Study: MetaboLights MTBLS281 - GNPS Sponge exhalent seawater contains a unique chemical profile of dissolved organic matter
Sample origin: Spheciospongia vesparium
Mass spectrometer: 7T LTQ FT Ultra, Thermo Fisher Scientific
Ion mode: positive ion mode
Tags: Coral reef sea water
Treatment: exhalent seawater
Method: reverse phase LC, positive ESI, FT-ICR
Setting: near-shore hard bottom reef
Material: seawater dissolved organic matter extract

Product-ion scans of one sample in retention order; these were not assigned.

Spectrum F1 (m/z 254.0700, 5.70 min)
[83.879,106],
[101.953,1000],
[103.008,176],
[129.989,65],
[139.034,31],
[158.165,55],
[162.071,81],
[163.008,28],
[165.083,28],
[166.048,28],
[179.967,391],
[180.873,149],
[192.216,57],
[194.173,46],
[195.090,73],
[196.068,40],
[208.135,92],
[209.087,67],
[210.014,66],
[211.125,145],
[212.031,68],
[213.126,34],
[222.005,222],
[226.130,33],
[227.039,91],
[236.036,353],
[237.118,552],
[238.089,146]

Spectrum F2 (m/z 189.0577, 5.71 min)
[59.027,514],
[85.947,968],
[87.004,30],
[100.075,190],
[101.938,34],
[102.943,1000],
[112.929,49],
[115.028,30],
[117.017,34],
[119.103,74],
[126.963,229],
[128.914,27],
[130.073,69],
[131.068,47],
[133.117,108],
[142.128,57],
[143.127,115],
[145.140,214],
[145.993,207],
[146.890,268],
[147.988,142],
[153.947,29],
[161.135,320],
[162.145,40],
[165.029,196],
[170.969,964],
[171.994,136],
[180.996,35]

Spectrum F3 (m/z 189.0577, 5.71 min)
[57.909,579],
[58.970,476],
[85.952,71],
[86.986,39],
[100.063,123],
[114.057,30],
[115.996,81],
[121.116,14],
[127.072,167],
[127.986,70],
[130.056,48],
[131.948,97],
[140.841,20],
[143.060,21],
[143.999,129],
[146.067,77],
[147.085,91],
[147.979,130],
[149.185,70],
[154.889,28],
[156.044,13],
[158.056,206],
[162.004,365],
[166.901,1000],
[168.123,87],
[172.002,682],
[173.149,147],
[175.190,94]

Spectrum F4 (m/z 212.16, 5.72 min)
[83.905,105],
[97.961,32],
[107.031,40],
[109.094,34],
[125.049,26],
[126.100,38],
[138.078,47],
[139.023,26],
[141.888,28],
[143.886,24],
[152.082,286],
[153.078,25],
[153.997,30],
[155.949,39],
[165.036,29],
[166.155,196],
[167.077,55],
[168.016,36],
[169.125,44],
[170.086,81],
[176.181,33],
[177.222,74],
[180.004,25],
[184.096,132],
[189.224,41],
[194.084,1000],
[195.015,105],
[200.096,23]

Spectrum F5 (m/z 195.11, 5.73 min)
[88.936,72],
[107.094,24],
[107.958,159],
[109.081,61],
[110.929,17],
[115.007,11],
[120.884,31],
[124.030,33],
[125.083,18],
[133.139,106],
[133.955,30],
[135.125,43],
[136.061,44],
[138.122,97],
[139.144,30],
[148.991,160],
[151.036,438],
[152.122,93],
[153.127,120],
[154.028,51],
[163.114,60],
[163.992,15],
[165.070,32],
[167.112,79],
[176.223,16],
[177.039,1000],
[178.083,91]

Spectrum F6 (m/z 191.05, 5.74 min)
[57.972,502],
[58.974,731],
[60.059,144],
[81.020,51],
[86.079,33],
[112.910,41],
[118.949,110],
[119.972,74],
[123.010,36],
[129.081,37],
[131.095,39],
[132.013,40],
[132.981,62],
[134.070,91],
[135.094,146],
[145.115,214],
[146.054,124],
[146.909,160],
[148.046,140],
[149.050,101],
[162.087,131],
[163.024,323],
[163.986,55],
[167.155,99],
[167.983,549],
[173.003,1000],
[174.053,219],
[175.880,158]

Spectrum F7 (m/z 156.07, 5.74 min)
[58.026,30],
[59.974,54],
[66.980,15],
[68.879,28],
[83.963,415],
[84.988,14],
[85.927,85],
[96.025,124],
[99.037,33],
[99.999,78],
[109.966,446],
[111.082,89],
[112.039,66],
[112.994,23],
[113.941,991],
[120.075,34],
[126.110,37],
[127.988,221],
[138.006,1000],
[138.934,199]

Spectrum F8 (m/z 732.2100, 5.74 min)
[332.038,65],
[365.176,89],
[416.947,177],
[434.391,65],
[460.159,72],
[479.098,59],
[510.457,60],
[513.269,235],
[539.875,45],
[570.436,152],
[590.003,119],
[607.933,89],
[644.234,96],
[650.115,63],
[651.909,98],
[666.039,171],
[667.238,126],
[670.600,76],
[678.323,151],
[678.993,90],
[688.157,296],
[691.602,93],
[696.344,95],
[701.448,171],
[713.467,76],
[714.185,1000],
[715.537,122],
[723.329,153]

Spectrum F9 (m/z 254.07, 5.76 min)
[83.935,103],
[101.955,1000],
[114.040,11],
[129.984,71],
[138.913,11],
[148.018,36],
[157.952,33],
[161.923,61],
[169.932,22],
[176.092,17],
[179.089,19],
[179.945,412],
[194.176,19],
[207.103,16],
[208.052,58],
[209.113,15],
[210.028,24],
[211.977,58],
[226.170,17],
[235.123,93],
[236.024,333],
[236.939,48]

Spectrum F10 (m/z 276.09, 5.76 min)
[110.972,20],
[172.123,25],
[174.970,30],
[176.208,46],
[186.193,18],
[192.059,22],
[198.897,18],
[200.028,29],
[202.132,41],
[203.147,20],
[208.127,36],
[212.185,44],
[214.205,45],
[215.179,40],
[216.093,134],
[217.154,58],
[218.142,19],
[230.031,130],
[231.134,49],
[232.199,239],
[233.140,52],
[234.265,27],
[240.120,62],
[244.132,43],
[248.180,120],
[257.123,147],
[258.146,1000],
[259.117,194]

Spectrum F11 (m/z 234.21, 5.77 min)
[115.960,11],
[156.098,116],
[158.158,12],
[174.090,1000],
[175.116,12],
[176.195,11],
[188.063,22],
[192.090,19],
[216.107,141],
[217.119,23]

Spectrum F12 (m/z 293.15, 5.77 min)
[128.130,32],
[134.961,41],
[136.104,33],
[147.106,28],
[154.057,22],
[189.083,24],
[205.014,31],
[206.078,21],
[208.093,16],
[219.158,23],
[220.219,20],
[229.231,17],
[230.239,23],
[231.049,65],
[232.032,42],
[233.038,37],
[247.061,166],
[248.198,68],
[249.124,163],
[257.067,25],
[261.022,31],
[263.120,267],
[264.094,36],
[265.114,59],
[274.150,83],
[275.108,1000],
[276.117,143],
[283.775,42]

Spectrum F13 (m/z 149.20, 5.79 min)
[58.083,19],
[69.033,57],
[72.958,76],
[74.029,30],
[83.004,39],
[86.054,168],
[87.061,80],
[88.047,108],
[88.978,164],
[90.922,71],
[92.000,17],
[103.124,24],
[104.947,37],
[106.036,81],
[107.006,180],
[107.897,158],
[116.918,81],
[120.875,367],
[131.021,1000],
[132.026,139],
[140.000,11]

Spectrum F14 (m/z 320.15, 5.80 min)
[175.940,43],
[202.984,20],
[212.129,22],
[216.075,21],
[217.981,35],
[220.950,27],
[228.012,36],
[230.113,277],
[232.026,35],
[234.234,26],
[246.070,74],
[248.207,26],
[254.986,31],
[258.140,262],
[259.011,28],
[260.134,81],
[261.075,45],
[266.828,31],
[274.144,138],
[275.258,43],
[276.125,261],
[277.102,22],
[284.262,109],
[285.094,44],
[291.999,84],
[302.163,1000],
[303.005,276],
[311.689,22]

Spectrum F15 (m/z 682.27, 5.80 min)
[296.070,62],
[343.002,119],
[370.009,101],
[398.403,104],
[403.927,69],
[439.346,85],
[440.523,159],
[448.404,75],
[497.270,96],
[510.502,272],
[521.833,166],
[536.313,66],
[536.856,97],
[575.328,76],
[621.097,199],
[628.817,70],
[637.200,277],
[638.403,304],
[646.028,146],
[646.937,109],
[658.069,65],
[659.419,68],
[660.364,63],
[663.376,369],
[664.131,1000],
[665.005,343],
[666.303,108],
[672.664,245]

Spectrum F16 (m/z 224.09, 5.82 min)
[69.903,28],
[73.962,16],
[75.975,43],
[87.948,366],
[88.960,94],
[89.973,16],
[106.876,31],
[115.066,17],
[115.960,46],
[130.026,98],
[131.008,87],
[132.021,84],
[148.034,705],
[149.026,517],
[150.001,1000],
[158.174,22],
[159.034,17],
[160.003,18],
[163.074,31],
[163.982,56],
[178.117,26],
[179.048,20],
[179.996,18],
[180.965,48],
[182.014,65],
[204.207,16],
[205.085,192],
[206.060,357]

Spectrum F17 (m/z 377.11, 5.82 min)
[163.141,52],
[206.233,49],
[219.147,78],
[258.146,51],
[259.188,76],
[288.238,72],
[290.188,58],
[298.199,78],
[305.166,48],
[305.982,50],
[312.182,78],
[314.212,172],
[315.056,49],
[316.094,126],
[317.052,126],
[318.144,94],
[330.167,85],
[331.034,208],
[332.094,197],
[333.118,159],
[334.164,80],
[340.192,111],
[341.171,99],
[342.054,70],
[358.167,934],
[359.048,1000],
[360.056,419],
[368.221,67]

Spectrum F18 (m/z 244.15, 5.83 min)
[118.044,20],
[129.009,21],
[151.956,58],
[162.060,11],
[163.187,24],
[165.048,12],
[168.131,17],
[169.965,1000],
[181.136,12],
[184.227,39],
[185.031,17],
[186.151,18],
[194.116,18],
[197.210,12],
[198.063,68],
[199.065,49],
[200.153,57],
[202.147,41],
[203.078,36],
[208.027,112],
[211.990,28],
[214.079,14],
[216.050,61],
[217.104,29],
[226.112,461],
[227.032,97],
[228.253,23],
[235.246,32]

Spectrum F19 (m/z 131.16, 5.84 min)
[56.972,165],
[57.924,149],
[73.950,1000],
[74.911,912],
[89.905,66]

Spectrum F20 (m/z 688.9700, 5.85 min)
[268.201,62],
[296.195,58],
[322.764,102],
[325.975,80],
[344.064,67],
[381.462,107],
[443.202,111],
[474.384,98],
[507.112,106],
[548.133,78],
[552.258,74],
[597.349,67],
[603.362,60],
[606.473,78],
[614.039,135],
[616.079,81],
[635.522,95],
[639.147,63],
[644.282,383],
[645.272,226],
[648.171,90],
[651.999,317],
[653.172,118],
[661.227,64],
[670.029,777],
[671.175,1000],
[677.012,131],
[679.403,170]

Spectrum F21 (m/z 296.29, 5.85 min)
[128.005,19],
[128.998,26],
[130.009,1000],
[131.111,991],
[164.019,86],
[196.002,20],
[206.158,23],
[221.991,30],
[223.093,28],
[232.096,44],
[234.076,35],
[236.120,105],
[237.103,46],
[240.127,25],
[242.230,18],
[248.155,36],
[250.138,98],
[251.104,35],
[252.074,77],
[253.224,24],
[254.124,32],
[260.252,87],
[261.111,34],
[264.176,29],
[268.168,37],
[278.061,613],
[279.096,187],
[287.245,49]

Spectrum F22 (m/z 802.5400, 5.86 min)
[306.173,179],
[320.151,165],
[355.139,87],
[358.369,151],
[376.027,126],
[455.044,131],
[456.005,294],
[457.312,152],
[506.113,92],
[519.048,252],
[581.079,111],
[684.135,74],
[705.091,124],
[709.786,139],
[711.297,67],
[714.894,340],
[723.546,355],
[731.236,152],
[749.010,393],
[765.932,510],
[766.596,414],
[767.346,180],
[768.752,125],
[781.276,141],
[783.896,1000],
[784.927,278],
[787.236,440],
[793.173,228]

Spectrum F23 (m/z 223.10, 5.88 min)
[69.903,19],
[72.939,14],
[87.963,307],
[88.909,66],
[101.991,21],
[104.908,17],
[112.945,15],
[116.036,41],
[129.962,139],
[131.055,42],
[144.088,12],
[146.898,32],
[148.039,1000],
[148.981,274],
[158.078,34],
[159.117,21],
[161.956,46],
[162.972,22],
[177.036,18],
[178.108,18],
[179.969,82],
[180.936,32],
[204.053,242],
[205.024,151],
[206.132,15]

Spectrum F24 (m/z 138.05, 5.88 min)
[69.012,92],
[71.957,56],
[81.905,241],
[93.071,95],
[95.037,209],
[95.919,1000],
[96.853,534],
[105.888,58],
[108.971,158],
[110.019,637],
[110.888,68],
[119.927,789],
[121.007,809]

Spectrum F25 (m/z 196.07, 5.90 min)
[57.928,138],
[88.953,36],
[89.915,108],
[109.975,395],
[116.010,79],
[119.119,34],
[121.964,73],
[134.906,108],
[135.954,139],
[137.031,48],
[137.950,123],
[139.019,114],
[140.054,53],
[149.952,203],
[151.087,96],
[152.121,102],
[152.814,102],
[153.981,305],
[155.051,100],
[160.947,42],
[164.135,61],
[165.884,40],
[167.029,169],
[167.988,73],
[174.039,605],
[177.015,261],
[178.049,1000],
[179.185,210]

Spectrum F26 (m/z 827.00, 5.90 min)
[332.068,79],
[440.287,84],
[465.051,44],
[475.318,122],
[512.330,61],
[552.172,91],
[557.948,67],
[586.276,40],
[608.120,55],
[640.952,78],
[644.701,107],
[695.646,134],
[703.340,168],
[726.250,234],
[727.233,82],
[745.375,77],
[764.755,244],
[780.333,93],
[781.104,68],
[782.210,82],
[782.988,173],
[790.110,172],
[791.593,649],
[797.508,102],
[808.157,314],
[808.683,164],
[809.267,1000],
[810.246,89]

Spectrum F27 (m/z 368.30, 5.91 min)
[130.060,1000],
[217.213,12],
[234.215,16],
[240.132,23],
[241.092,12],
[288.145,19],
[292.027,20],
[294.227,21],
[295.151,12],
[303.975,13],
[305.133,30],
[307.198,28],
[308.351,17],
[320.128,18],
[321.246,12],
[322.138,48],
[323.146,55],
[324.167,54],
[325.207,29],
[332.067,81],
[332.959,18],
[336.136,31],
[339.692,18],
[346.104,16],
[349.358,33],
[350.115,456],
[351.049,262],
[352.138,13]

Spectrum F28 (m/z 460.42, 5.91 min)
[253.063,31],
[308.246,46],
[327.226,38],
[350.109,49],
[357.316,40],
[371.354,60],
[378.123,59],
[379.117,32],
[380.185,86],
[381.224,30],
[398.096,59],
[399.064,62],
[400.087,47],
[401.255,41],
[406.954,103],
[414.042,106],
[415.015,102],
[416.174,137],
[417.210,80],
[424.021,102],
[425.046,390],
[427.977,36],
[429.161,96],
[433.508,32],
[442.090,879],
[443.013,1000],
[444.377,40],
[451.527,87]

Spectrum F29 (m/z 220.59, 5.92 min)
[97.924,41],
[116.006,311],
[135.011,117],
[150.074,111],
[153.126,43],
[158.981,58],
[160.004,111],
[161.034,97],
[164.056,81],
[174.179,208],
[175.070,292],
[176.141,94],
[177.008,213],
[177.944,210],
[179.045,216],
[185.164,37],
[187.145,47],
[189.181,40],
[189.978,37],
[192.059,219],
[193.078,227],
[198.001,50],
[202.040,1000],
[203.013,897],
[204.009,101],
[205.174,132],
[206.083,38],
[211.102,85]

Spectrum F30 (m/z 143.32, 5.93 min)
[69.007,20],
[70.974,42],
[82.959,48],
[96.911,149],
[98.093,21],
[99.085,13],
[99.965,23],
[102.005,120],
[107.006,110],
[111.060,71],
[115.068,56],
[124.991,1000],
[126.072,17]

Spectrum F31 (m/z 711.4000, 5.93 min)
[323.034,72],
[362.072,71],
[367.253,131],
[368.885,132],
[382.472,90],
[403.032,111],
[447.741,87],
[452.181,78],
[503.739,195],
[529.072,75],
[564.200,102],
[575.253,119],
[590.974,132],
[595.243,120],
[598.947,108],
[604.286,63],
[611.198,73],
[614.147,184],
[631.208,164],
[649.399,149],
[665.321,109],
[667.467,166],
[675.152,354],
[676.034,106],
[683.210,69],
[692.966,1000],
[693.542,966],
[694.073,928]

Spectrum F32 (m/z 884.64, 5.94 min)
[262.293,136],
[313.231,121],
[370.035,190],
[388.771,410],
[399.241,198],
[453.085,160],
[483.033,79],
[490.127,38],
[544.878,81],
[569.175,221],
[574.128,107],
[586.083,30],
[667.417,128],
[708.064,138],
[716.250,20],
[751.917,16],
[761.167,205],
[767.930,217],
[784.409,121],
[812.233,244],
[814.141,348],
[822.210,103],
[835.151,140],
[840.370,75],
[864.306,316],
[866.075,1000],
[866.810,306]

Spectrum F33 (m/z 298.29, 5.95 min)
[130.054,1000],
[131.106,905],
[135.918,242],
[163.035,35],
[181.998,26],
[209.038,32],
[216.257,23],
[218.243,32],
[224.128,60],
[234.076,52],
[236.097,23],
[237.171,37],
[238.075,93],
[252.169,93],
[253.130,115],
[254.218,111],
[255.132,59],
[256.202,57],
[262.118,54],
[262.994,46],
[266.080,30],
[267.222,27],
[270.029,30],
[271.241,34],
[280.068,775],
[281.058,261],
[282.221,32],
[289.015,61]

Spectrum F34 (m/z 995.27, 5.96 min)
[304.206,174],
[510.294,498],
[558.405,266],
[574.397,239],
[592.963,639],
[669.357,119],
[723.616,336],
[736.813,1000],
[833.258,575],
[938.860,180],
[958.982,198],
[964.358,583],
[976.799,137],
[977.304,153]

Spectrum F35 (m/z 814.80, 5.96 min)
[256.211,88],
[265.953,58],
[267.005,179],
[285.002,112],
[324.025,76],
[362.135,65],
[377.235,222],
[382.335,59],
[386.283,52],
[400.081,66],
[487.223,44],
[515.859,71],
[553.010,268],
[612.867,107],
[618.654,219],
[646.387,173],
[697.864,90],
[700.046,92],
[703.884,174],
[716.944,100],
[739.078,62],
[748.299,54],
[750.314,152],
[771.204,86],
[778.932,261],
[796.091,1000],
[796.957,358],
[797.513,372]

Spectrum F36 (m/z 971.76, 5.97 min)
[398.833,29],
[399.333,22],
[462.885,100],
[469.291,67],
[497.411,196],
[516.047,93],
[525.193,161],
[532.750,44],
[545.139,174],
[610.333,31],
[647.131,135],
[665.118,135],
[673.474,316],
[736.286,143],
[784.164,249],
[786.318,333],
[797.500,34],
[854.032,104],
[863.167,23],
[929.665,249],
[935.041,43],
[935.707,95],
[953.262,1000],
[954.373,151],
[958.731,790]

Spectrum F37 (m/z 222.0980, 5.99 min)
[69.912,24],
[87.939,292],
[101.970,20],
[112.977,15],
[116.015,37],
[130.021,141],
[143.988,14],
[146.961,40],
[147.932,1000],
[158.035,31],
[161.940,35],
[176.097,13],
[178.076,17],
[179.928,80],
[203.029,17],
[204.002,267]

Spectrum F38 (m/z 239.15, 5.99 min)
[88.908,226],
[108.916,41],
[130.151,67],
[132.902,507],
[137.021,30],
[150.952,31],
[165.136,34],
[167.981,47],
[168.985,32],
[176.090,27],
[177.141,147],
[178.009,31],
[179.132,52],
[180.086,48],
[182.969,71],
[193.057,147],
[194.059,34],
[194.965,162],
[196.093,32],
[197.002,125],
[206.975,34],
[211.143,82],
[218.018,33],
[218.766,28],
[219.846,26],
[221.014,1000],
[222.052,94],
[229.763,54]

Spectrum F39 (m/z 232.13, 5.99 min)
[87.984,17],
[91.072,16],
[104.019,18],
[141.957,15],
[148.083,42],
[157.978,21],
[160.085,17],
[168.026,41],
[168.903,101],
[172.039,50],
[174.103,20],
[179.169,23],
[185.056,21],
[186.123,207],
[187.155,21],
[187.943,73],
[190.026,74],
[191.035,20],
[196.140,103],
[196.961,16],
[199.983,84],
[201.119,1000],
[204.084,91],
[210.961,30],
[214.006,671],
[215.053,131],
[217.088,47],
[223.119,39]

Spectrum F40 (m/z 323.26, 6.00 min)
[129.990,26],
[177.089,19],
[178.154,30],
[191.079,32],
[194.039,1000],
[225.042,20],
[235.102,24],
[256.240,19],
[260.226,18],
[261.062,44],
[263.893,27],
[265.321,26],
[268.146,41],
[270.261,24],
[277.085,86],
[279.144,43],
[280.115,22],
[286.995,83],
[287.861,19],
[291.251,43],
[292.010,22],
[294.985,37],
[296.033,25],
[301.293,21],
[305.048,728],
[306.140,146],
[314.320,25],
[314.888,24]

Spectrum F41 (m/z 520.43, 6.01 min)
[314.207,35],
[333.124,45],
[339.118,30],
[358.078,54],
[376.418,41],
[395.126,27],
[398.187,33],
[415.154,29],
[430.177,29],
[437.310,32],
[439.909,40],
[440.433,44],
[448.031,52],
[456.911,72],
[458.305,70],
[460.144,39],
[466.949,35],
[474.154,61],
[474.885,47],
[476.192,124],
[477.089,155],
[484.258,229],
[484.944,201],
[488.192,30],
[489.200,57],
[502.177,1000],
[503.192,557],
[511.305,74]

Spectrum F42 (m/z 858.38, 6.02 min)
[373.201,134],
[399.417,282],
[420.396,186],
[422.203,143],
[438.011,397],
[475.313,160],
[513.954,377],
[643.742,252],
[675.371,355],
[692.599,172],
[726.493,139],
[778.148,214],
[779.089,145],
[795.035,301],
[796.163,160],
[811.954,164],
[814.263,346],
[815.034,425],
[818.321,236],
[821.993,263],
[822.651,224],
[825.928,145],
[826.852,464],
[830.485,187],
[836.403,240],
[839.732,283],
[840.329,1000],
[841.286,370]

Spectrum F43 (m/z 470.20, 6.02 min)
[267.274,30],
[308.249,47],
[354.213,49],
[373.091,41],
[390.186,43],
[394.975,37],
[398.958,44],
[406.100,72],
[407.076,73],
[408.203,82],
[409.146,45],
[410.287,80],
[415.914,68],
[416.912,50],
[423.964,146],
[425.130,156],
[426.218,149],
[428.989,43],
[433.175,55],
[434.248,220],
[435.010,116],
[438.043,54],
[438.990,56],
[442.238,68],
[451.287,471],
[452.088,1000],
[453.050,503],
[460.741,64]

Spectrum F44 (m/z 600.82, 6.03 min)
[227.154,53],
[300.311,42],
[379.920,46],
[439.964,73],
[453.366,41],
[484.110,57],
[513.225,44],
[520.231,81],
[524.447,42],
[526.116,44],
[528.060,53],
[538.137,72],
[541.081,80],
[547.040,102],
[553.875,80],
[554.993,159],
[556.181,144],
[556.973,137],
[563.882,94],
[564.424,66],
[565.074,365],
[569.378,123],
[570.335,43],
[581.412,67],
[582.139,1000],
[583.029,968],
[584.299,94],
[591.556,102]

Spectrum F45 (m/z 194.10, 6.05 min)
[58.089,19],
[109.055,36],
[114.102,59],
[122.938,19],
[123.962,336],
[133.062,33],
[135.071,124],
[136.142,62],
[137.159,43],
[137.982,78],
[148.045,389],
[149.037,184],
[150.095,92],
[151.082,419],
[152.074,117],
[152.988,434],
[162.107,226],
[162.873,33],
[164.913,101],
[166.103,287],
[171.024,87],
[175.040,43],
[175.993,1000],
[176.815,284],
[178.141,19],
[179.076,61]

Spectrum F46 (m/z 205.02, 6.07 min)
[85.988,506],
[86.882,170],
[123.149,44],
[125.845,80],
[126.978,159],
[130.125,127],
[135.090,55],
[141.906,59],
[143.057,61],
[144.047,92],
[151.001,64],
[158.018,74],
[159.110,207],
[159.969,129],
[161.100,75],
[162.080,103],
[163.041,306],
[164.130,51],
[168.186,85],
[169.056,90],
[175.027,64],
[177.082,434],
[182.989,259],
[186.035,186],
[187.028,1000],
[188.097,966],
[196.992,53],
[203.063,48]

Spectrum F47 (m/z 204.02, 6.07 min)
[86.053,100],
[87.070,19],
[99.032,17],
[111.951,17],
[125.027,18],
[126.027,329],
[130.034,66],
[134.141,20],
[137.949,113],
[142.011,92],
[144.009,68],
[148.101,68],
[154.093,24],
[157.962,72],
[158.949,33],
[159.860,34],
[161.084,31],
[161.899,96],
[167.932,250],
[175.107,47],
[176.102,163],
[182.001,46],
[182.987,19],
[185.208,36],
[185.956,1000],
[187.067,57],
[189.027,29],
[194.812,37]

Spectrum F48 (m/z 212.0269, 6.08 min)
[84.095,43],
[100.005,60],
[108.079,22],
[126.039,43],
[138.068,64],
[143.142,24],
[144.137,24],
[149.124,185],
[149.914,120],
[151.026,31],
[152.120,247],
[166.120,163],
[168.173,67],
[169.063,40],
[169.983,37],
[177.222,33],
[180.088,30],
[181.073,25],
[183.109,47],
[184.125,45],
[185.141,24],
[190.125,115],
[193.034,121],
[194.072,1000],
[195.062,97],
[197.931,31],
[203.059,66],
[212.026,351]

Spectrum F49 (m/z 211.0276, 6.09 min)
[100.052,199],
[101.016,55],
[110.971,62],
[125.082,97],
[126.906,54],
[136.106,59],
[143.041,121],
[147.134,71],
[149.068,238],
[149.933,168],
[150.991,231],
[152.041,74],
[153.104,91],
[164.211,64],
[165.047,216],
[167.202,97],
[168.118,100],
[169.095,270],
[175.104,164],
[177.959,74],
[181.016,70],
[182.191,102],
[183.054,273],
[189.102,192],
[192.045,425],
[193.035,1000],
[194.058,333],
[197.929,78]

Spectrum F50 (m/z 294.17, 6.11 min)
[128.080,72],
[190.090,26],
[193.964,45],
[196.034,43],
[216.094,27],
[220.160,49],
[222.140,33],
[230.009,97],
[231.126,33],
[232.192,76],
[234.077,121],
[236.172,40],
[247.232,29],
[248.137,191],
[249.093,90],
[250.031,171],
[251.137,41],
[252.137,23],
[257.249,37],
[258.042,108],
[258.981,27],
[262.011,36],
[263.067,48],
[266.146,58],
[270.737,25],
[275.030,24],
[276.072,1000],
[277.043,234]

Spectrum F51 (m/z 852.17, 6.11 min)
[266.845,115],
[458.031,55],
[460.063,59],
[493.231,51],
[522.089,52],
[567.086,73],
[627.758,118],
[641.292,49],
[648.323,112],
[649.430,65],
[670.255,98],
[681.309,140],
[690.844,71],
[698.035,58],
[721.941,89],
[734.952,56],
[764.278,59],
[776.986,158],
[789.186,113],
[790.297,120],
[798.040,115],
[805.970,79],
[808.268,322],
[816.276,57],
[816.996,229],
[833.219,678],
[834.143,1000],
[842.606,173]
